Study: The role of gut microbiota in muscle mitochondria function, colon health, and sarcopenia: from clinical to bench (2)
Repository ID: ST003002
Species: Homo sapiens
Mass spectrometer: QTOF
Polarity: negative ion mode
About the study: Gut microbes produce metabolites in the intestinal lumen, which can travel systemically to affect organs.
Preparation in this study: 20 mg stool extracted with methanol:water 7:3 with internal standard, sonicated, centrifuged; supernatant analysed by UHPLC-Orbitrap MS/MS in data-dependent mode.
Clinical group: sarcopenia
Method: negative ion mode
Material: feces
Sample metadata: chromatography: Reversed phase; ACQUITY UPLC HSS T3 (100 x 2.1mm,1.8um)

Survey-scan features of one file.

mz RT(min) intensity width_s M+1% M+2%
752.253 4.83 3.9e3 3 34 12
570.160 4.84 5.4e3 3 27 -
507.165 4.84 2.1e3 4 - -
347.150 4.85 2.4e3 3 19 -
363.191 4.86 5.1e3 3 18 -
363.145 4.86 4.7e3 3 21 -
467.195 4.86 4.2e3 8 26 -
376.104 4.88 4.7e4 3 14 2
313.108 4.89 2.5e4 3 14 2
349.084 4.89 8.3e3 3 14 28
470.224 4.90 2.4e3 6 26 -
259.025 4.91 1.1e4 11 13 -
542.166 4.92 3.8e4 3 19 3
479.171 4.92 3.1e4 3 19 4
515.146 4.92 1.1e4 4 22 27
297.134 4.92 8.7e3 3 14 -
477.154 4.92 6.8e3 4 30 -
540.149 4.92 6.5e3 4 26 -
447.144 4.93 3.6e3 4 26 -
538.134 4.93 3.6e3 4 29 -
480.114 4.93 5.5e3 3 24 -
201.113 4.98 5.1e4 8 7 1
413.199 4.99 4.8e3 4 28 -
469.211 4.99 4.4e3 5 19 11
333.134 5.00 3.7e3 3 18 -
227.035 5.01 1.2e5 3 8 1
387.876 5.01 7.1e3 4 14 93
226.027 5.02 3.3e3 3 - -
272.020 5.02 2.1e3 5 - -
183.103 5.03 2.1e3 3 - -
193.087 5.08 2.2e4 3 9 -
257.082 5.08 5.3e3 3 13 -
439.164 5.14 1.3e4 4 15 6
486.125 5.15 3.3e4 3 14 3
305.081 5.15 2.0e4 3 7 4
423.129 5.15 4.8e3 3 15 -
459.105 5.15 2.7e3 3 20 35
351.181 5.16 7.0e3 3 20 -
376.103 5.18 8.8e3 3 - -
313.108 5.18 3.4e3 4 24 -
359.149 5.18 2.8e3 3 23 -
213.092 5.20 2.4e3 3 - -
365.196 5.25 1.3e4 3 18 -
347.150 5.26 3.8e3 3 17 -
410.145 5.26 2.4e3 3 21 -
378.155 5.28 3.2e3 3 - -
315.160 5.29 2.4e3 3 20 -
188.072 5.29 2.2e3 3 17 -
393.195 5.32 3.7e4 3 12 3
115.077 5.32 2.9e3 3 - -
556.182 5.34 4.2e4 3 21 3
493.186 5.34 2.8e4 3 20 3
529.162 5.34 8.2e3 3 25 29
554.165 5.34 3.9e3 4 28 -
149.061 5.35 2.0e5 3 5 -
479.264 5.36 1.2e4 3 21 -
173.118 5.36 5.0e3 26 11 -
542.259 5.36 2.0e3 3 57 -
181.123 5.37 6.2e3 3 11 -
225.113 5.37 5.8e3 3 11 -
445.189 5.37 4.3e3 3 21 -
378.155 5.37 4.2e3 3 24 -
315.160 5.37 3.5e3 3 18 -
299.128 5.43 2.3e3 3 21 -
251.128 5.47 8.6e3 3 13 -
296.114 5.47 2.3e3 3 19 -
379.212 5.48 2.9e3 3 25 -
285.113 5.51 6.8e3 3 15 -
321.181 5.52 2.2e3 3 17 -
305.187 5.52 2.7e4 3 14 -
61.989 5.52 1.0e4 4 - -
341.163 5.52 4.7e3 3 16 30
464.119 5.54 8.3e3 3 19 6
401.123 5.54 4.1e3 3 21 -
405.263 5.54 3.1e3 3 23 -
611.343 5.57 2.0e3 5 37 -
215.129 5.62 7.2e3 3 9 -
467.195 5.63 5.3e3 4 22 -
376.139 5.63 4.2e3 3 20 -
255.822 5.66 3.0e3 47 - -
219.845 5.67 4.0e3 47 9 -
391.178 5.67 3.2e3 10 23 -
257.819 5.67 2.9e3 47 - -
309.101 5.69 7.1e3 4 12 5
221.843 5.70 2.4e3 48 - -
285.170 5.72 2.3e3 3 - -
409.189 5.72 1.2e4 10 15 6
241.086 5.74 3.8e3 3 16 -
611.343 5.74 2.1e3 4 42 -
204.100 5.75 2.3e4 3 9 -
227.129 5.75 5.1e3 4 12 -
445.189 5.76 2.5e3 3 21 -
242.176 5.80 3.5e3 3 15 -
453.216 5.81 5.8e4 3 14 4
199.805 5.83 3.9e3 123 - -
195.811 5.84 6.4e3 124 - -
461.948 5.84 2.1e3 4 19 -
297.114 5.85 3.4e5 3 15 1
360.109 5.85 1.5e5 5 12 1
333.090 5.85 1.2e5 3 13 23
595.232 5.85 1.8e4 2 29 5
457.954 5.85 8.9e3 4 20 97
197.808 5.85 7.0e3 123 - -
162.839 5.85 4.0e3 130 - -
395.080 5.85 3.3e3 3 19 -
421.977 5.85 3.1e3 5 22 55
253.123 5.85 3.0e3 3 18 -
61.989 5.86 1.4e4 6 - -
411.105 5.86 9.9e3 5 17 -
160.842 5.86 4.2e3 130 - -
407.279 5.86 3.6e3 4 25 -
342.098 5.86 2.2e3 4 17 -
451.200 5.92 1.3e4 4 - -
221.843 5.93 2.3e3 10 - -
219.845 5.96 4.0e3 9 - -
301.202 5.99 7.0e3 3 15 -
281.175 6.01 2.3e3 3 18 -
452.203 6.03 2.2e3 4 - -
354.009 6.05 3.2e3 4 17 59
229.145 6.06 3.1e5 3 8 1
211.134 6.06 9.9e3 3 11 -
251.126 6.06 4.8e3 3 14 -
330.086 6.06 2.8e3 3 14 -
167.144 6.06 2.4e3 3 13 -
393.194 6.06 8.9e3 4 16 5
438.095 6.08 5.8e3 3 17 28
801.336 6.11 4.3e3 3 33 11
187.134 6.11 4.8e3 23 - -
255.821 6.13 2.9e3 60 - -
161.036 6.17 4.5e3 3 - -
229.145 6.18 1.1e5 3 8 1
211.134 6.18 5.3e3 3 13 -
449.184 6.18 3.8e3 3 20 -
251.127 6.18 2.1e3 3 - -
354.009 6.18 2.0e3 3 - -
297.040 6.21 2.7e3 9 23 -
281.045 6.22 4.0e3 3 15 -
253.144 6.25 2.9e3 3 14 -
299.186 6.26 8.3e3 3 16 -
611.343 6.26 2.2e3 5 33 -
257.819 6.31 3.1e3 68 - -
593.332 6.35 2.2e3 38 - -
487.236 6.40 9.8e3 3 23 6
367.157 6.40 3.1e3 5 27 -
79.958 6.41 3.8e3 18 - -
375.184 6.45 2.6e4 5 14 4
551.303 6.52 5.1e3 12 32 -
469.225 6.54 2.8e3 4 27 -
501.320 6.55 2.7e3 3 34 -
321.206 6.61 2.2e3 3 22 -
484.301 6.63 7.0e3 3 23 -
611.343 6.65 3.1e3 6 31 -
565.282 6.67 2.2e3 7 31 -
255.160 6.68 2.2e4 3 11 -
239.060 6.69 9.7e3 3 15 8
223.028 6.69 7.3e3 3 - -
269.045 6.70 2.3e3 4 17 -
407.279 6.70 7.9e3 3 23 -
443.256 6.70 2.6e3 3 24 29
454.113 6.70 2.0e3 3 26 -
625.358 6.73 3.4e3 5 31 -
688.354 6.73 2.1e3 5 34 -
201.149 6.74 5.3e3 33 - -
551.303 6.85 5.7e3 5 32 -
227.129 6.85 4.9e3 3 - -
539.303 6.85 3.0e3 5 35 12
357.173 6.88 5.9e3 12 20 -
453.191 6.88 5.6e3 3 31 -
209.949 6.89 3.2e3 17 18 -
471.241 6.92 2.3e3 5 27 -
601.133 6.95 3.7e3 3 28 -
389.269 7.00 5.6e3 3 26 -
437.196 7.01 2.5e4 3 22 3
500.191 7.01 7.3e3 3 23 -
257.176 7.04 1.2e4 3 12 -
553.319 7.07 6.8e3 5 27 10
367.118 7.09 5.9e3 3 18 -
629.309 7.11 2.5e3 6 - -
656.328 7.13 1.4e4 4 30 -
631.326 7.14 4.7e4 4 27 27
593.333 7.14 4.0e4 4 24 -
61.989 7.14 1.1e4 6 - -
695.273 7.14 4.8e3 4 46 13
673.307 7.14 3.2e3 4 42 -
658.346 7.14 2.6e5 3 32 4
595.350 7.14 1.9e5 4 28 3
486.317 7.14 6.2e3 3 25 5
693.314 7.14 2.7e3 4 36 -
162.839 7.19 3.1e3 47 - -
197.808 7.20 6.6e3 66 - -
160.842 7.20 3.6e3 50 - -
391.284 7.21 1.8e4 3 21 -
427.261 7.21 5.0e3 3 18 22
267.123 7.21 3.9e3 3 15 -
389.269 7.23 3.6e4 3 17 -
427.215 7.23 1.7e4 3 20 6
195.811 7.23 6.2e3 66 - -
199.805 7.23 3.5e3 57 - -
422.100 7.24 9.7e3 3 17 27
359.190 7.26 1.3e5 5 12 3
381.171 7.26 2.6e3 6 - -
79.958 7.28 3.0e3 65 - -
482.286 7.28 2.1e3 3 32 -
215.165 7.29 7.1e3 13 11 -
217.003 7.34 3.3e3 30 - -
219.845 7.34 2.0e3 21 - -
209.949 7.35 3.4e3 10 - -
482.286 7.40 1.1e4 3 22 3
359.189 7.42 7.7e4 4 - -
361.189 7.42 2.4e3 5 17 -
471.241 7.45 1.1e4 4 18 7
370.186 7.45 3.6e3 3 18 -
454.280 7.45 3.0e3 3 22 -
391.285 7.46 7.1e4 3 17 2
427.261 7.46 1.5e4 3 18 27
783.575 7.46 6.8e3 2 44 11
423.168 7.47 3.0e3 6 22 -
353.102 7.50 5.3e3 6 20 -
391.285 7.55 1.1e5 3 16 2
427.261 7.55 3.4e4 3 17 26
783.576 7.55 2.1e4 2 40 8
552.125 7.55 2.0e3 4 26 81
61.989 7.58 9.5e3 6 - -
437.240 7.58 7.9e3 3 17 -
410.220 7.58 2.0e3 2 - -
424.246 7.64 6.6e3 3 - -
389.270 7.65 1.3e5 4 17 -
779.546 7.65 8.1e4 2 40 9
425.246 7.65 1.1e4 3 19 22
449.290 7.65 5.3e3 4 23 12
474.246 7.65 2.8e3 4 23 -
157.123 7.69 2.0e4 3 7 -
391.284 7.73 3.1e3 3 - -
473.217 7.73 2.3e3 3 27 -
436.335 7.75 2.2e3 4 - -
423.180 7.77 3.3e3 3 25 -
387.253 7.79 1.5e4 3 22 -
447.311 7.79 2.0e3 5 27 -
389.268 7.87 5.0e3 4 22 -
521.292 7.87 2.6e3 6 28 -
171.139 7.88 2.2e3 22 17 -
229.181 7.89 4.3e3 31 - -
209.949 7.91 4.0e3 28 19 -
219.977 7.93 2.4e3 65 - -
269.045 7.97 2.6e4 3 12 2
265.123 7.97 4.3e3 3 20 -
438.262 7.99 1.7e4 6 16 3
391.284 8.01 3.4e3 3 20 -
451.305 8.01 2.8e3 3 24 -
451.199 8.02 2.1e3 5 19 -
249.149 8.06 2.3e3 3 - -
481.352 8.07 2.1e3 3 34 -
263.165 8.07 2.0e3 3 - -
243.899 8.10 3.3e3 40 - -
438.262 8.15 2.4e4 3 15 2
523.309 8.17 2.6e4 6 23 6
485.326 8.19 6.8e3 3 27 8
243.196 8.22 2.5e3 12 - -
351.087 8.23 1.1e4 3 19 -
476.263 8.27 3.4e3 5 27 -
783.578 8.29 3.9e5 3 53 10
391.285 8.29 1.6e5 4 17 2
427.262 8.29 1.2e5 4 17 22
491.210 8.29 9.8e4 4 26 5
454.280 8.29 3.1e4 4 19 3
805.557 8.29 7.7e3 3 43 10
489.214 8.29 2.1e3 2 30 -
61.989 8.30 1.7e4 6 - -
422.267 8.31 2.2e3 3 24 -
781.560 8.32 9.6e3 2 42 -
115.921 8.32 3.2e3 8 - -
489.194 8.33 3.9e3 2 32 -
436.337 8.35 1.5e5 4 40 6
499.332 8.35 6.9e4 3 36 6
536.261 8.35 3.5e4 3 47 11
873.679 8.35 2.0e4 2 - -
874.684 8.35 1.8e4 3 37 8
425.246 8.35 9.8e3 3 21 -
452.264 8.35 6.0e3 3 22 -
472.312 8.35 3.2e3 4 46 31
389.269 8.36 1.5e4 3 19 -
550.328 8.36 2.1e3 3 52 13
521.311 8.36 2.1e3 4 39 -
197.808 8.38 4.0e3 57 - -
199.804 8.39 2.1e3 57 - -
195.811 8.40 3.4e3 57 - -
217.003 8.45 2.1e3 40 - -
243.196 8.46 2.4e3 19 - -
265.123 8.48 1.2e4 3 15 -
271.227 8.55 3.3e3 3 14 -
398.218 8.56 1.5e4 3 16 3
335.222 8.56 5.3e3 3 24 -
449.214 8.56 3.7e3 3 21 -
371.198 8.56 3.7e3 3 21 34
209.949 8.60 2.5e3 16 - -
519.277 8.63 2.5e3 6 33 18
452.277 8.68 2.8e4 3 15 3
118.920 8.72 3.2e3 107 - -
551.303 8.72 2.9e3 6 28 -
243.899 8.73 2.6e3 43 - -
481.261 8.76 2.6e3 6 28 -
437.196 8.81 2.6e3 3 27 -
537.323 8.81 2.5e3 6 30 -
257.211 8.81 2.4e3 5 16 -
295.227 8.89 4.9e3 3 16 -
436.282 9.03 2.5e3 4 25 -
271.227 9.05 4.8e3 3 13 -
471.346 9.10 2.6e3 3 32 -
549.288 9.11 8.5e3 5 29 -
375.290 9.14 7.5e3 3 21 -
297.243 9.24 4.9e3 4 18 -
313.238 9.26 2.8e3 3 18 -
134.895 9.27 5.4e4 5 8 25
375.290 9.27 4.3e4 4 19 2
751.586 9.27 2.1e4 3 41 10
475.215 9.27 1.2e4 2 30 7
411.266 9.27 4.2e3 4 30 35
269.211 9.37 3.8e3 3 15 -
199.170 9.56 2.0e4 3 10 -
295.227 9.65 6.4e3 5 19 -
535.308 9.65 6.3e3 9 30 27
299.258 9.69 4.2e3 3 20 -
116.929 9.73 7.3e4 120 - -
99.926 9.73 1.5e4 112 10 -
569.255 9.73 5.6e3 3 36 11
413.264 9.73 2.3e3 5 - -
469.331 9.74 5.4e3 3 29 -
475.215 9.74 1.5e5 3 28 5
751.587 9.74 1.1e5 3 45 8
375.290 9.74 3.1e4 4 19 2
435.310 9.74 5.0e3 6 23 -
473.220 9.74 3.4e3 3 27 -
216.853 9.74 3.1e3 4 - -
411.266 9.75 7.6e3 5 21 -
115.921 9.75 5.7e3 6 - -
773.567 9.75 2.8e3 3 40 -
117.929 9.76 5.8e3 129 - -
403.280 9.76 3.6e3 3 25 -
161.914 9.76 3.5e3 6 - -
114.934 9.76 2.2e3 115 - -
376.262 9.76 2.2e3 4 21 24
299.259 9.84 7.3e4 3 13 1
132.900 9.84 2.1e3 17 - -
335.235 9.85 9.3e3 3 16 30
134.895 9.92 6.4e4 17 - -
136.891 9.92 1.7e4 17 9 -
373.274 9.93 1.0e4 4 21 -
409.250 9.93 2.2e3 4 26 39
297.243 9.97 6.6e3 3 - -
213.186 9.98 4.2e3 4 - -
617.382 10.04 2.0e3 3 44 -
297.243 10.09 4.7e4 4 14 2
333.219 10.09 3.8e3 4 16 33
507.313 10.18 4.2e3 8 28 8
277.216 10.52 3.3e3 4 20 -
283.263 10.58 4.5e3 12 18 -
271.227 10.58 2.6e3 4 17 -
227.201 10.63 4.1e3 4 14 -
234.819 10.96 2.4e3 12 20 35
134.895 11.04 1.2e5 7 - -
115.921 11.04 9.9e3 26 - -
161.914 11.04 6.7e3 25 - -
132.900 11.04 3.0e3 11 - -
279.232 11.04 2.1e3 6 24 -
136.891 11.05 3.1e4 7 9 2
158.939 11.05 2.3e4 6 10 3
135.895 11.05 7.3e3 8 - -
114.949 11.05 2.1e3 8 - -
384.934 11.44 2.1e3 167 - -
154.973 11.58 6.1e3 200 - -
362.939 11.61 4.8e3 180 - -
1034.990 11.64 7.3e4 300 9 -
248.960 11.64 8.2e3 169 - -
134.894 11.68 4.6e4 13 - -
381.172 11.71 8.8e3 3 24 6
281.247 11.82 2.8e3 17 20 -
498.914 11.92 2.7e3 173 - -
68.996 11.94 8.8e3 171 - -
378.917 11.95 2.2e3 146 - -
1033.988 11.99 4.0e5 399 - -
112.986 11.99 1.1e5 170 - -
116.929 12.07 9.5e4 2 - -
158.939 12.07 1.8e4 3 12 3
99.926 12.07 1.3e4 3 10 -
117.929 12.07 7.4e3 2 - -
114.934 12.07 2.7e3 3 - -
146.966 12.07 2.7e3 2 - -
143.991 12.09 3.2e3 2 - -
387.025 12.10 1.2e4 2 - -
223.020 12.10 7.1e3 2 - -
363.251 12.10 2.8e3 2 - -
194.989 12.10 2.2e3 3 - -
141.017 12.10 1.2e5 2 3 -
417.321 12.10 3.4e4 4 16 2
59.015 12.10 1.7e4 2 - -
305.022 12.10 1.3e4 2 - -
281.247 12.11 5.7e3 4 18 -
118.919 12.12 4.2e4 2 - -
393.276 12.13 3.7e3 2 15 31
283.028 12.13 2.7e3 2 - -
